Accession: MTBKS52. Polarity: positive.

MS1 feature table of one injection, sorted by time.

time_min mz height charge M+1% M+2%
14.86 512.512 1.7e1 - - -
14.86 158.969 1.7e1 - - -
14.86 485.288 1.4e1 - - -
14.86 113.964 1.1e1 - - -
14.87 145.953 2.6e1 - - -
14.87 314.274 2.4e1 - - -
14.87 492.456 2.0e1 - - -
14.87 658.628 1.5e1 - - -
14.87 641.119 1.4e1 1 43 -
14.87 624.616 1.3e1 - - -
14.87 774.603 7.1e0 - - -
14.87 245.882 3.9e1 - - -
14.87 534.494 2.2e1 - - -
14.87 241.886 2.1e1 - - -
14.87 506.474 1.8e1 - - -
14.87 636.629 1.7e1 - - -
14.87 137.963 1.4e1 - - -
14.87 498.492 1.3e1 - - -
14.87 684.155 8.1e0 - - -
14.88 548.515 2.0e1 1 48 -
14.88 624.638 1.5e1 - - -
14.88 590.547 1.4e1 - - -
14.88 577.526 1.3e1 - - -
14.88 651.646 1.1e1 - - -
14.89 581.575 1.2e1 - - -
14.89 149.019 1.0e1 - - -
14.91 112.517 4.9e1 - - -
14.91 165.992 2.6e1 - - -
14.91 550.529 2.6e1 - - -
14.91 564.536 2.5e1 - - -
14.91 567.569 1.4e1 - - -
14.91 247.878 1.3e1 - - -
14.91 100.958 1.2e1 - - -
14.91 146.979 9.1e0 - - -
14.91 536.181 9.1e0 - - -
14.92 539.189 4.7e1 - - -
14.92 117.960 1.7e1 - - -
14.92 565.532 1.6e1 - - -
14.92 429.331 8.1e0 - - -
14.93 576.553 2.2e1 - - -
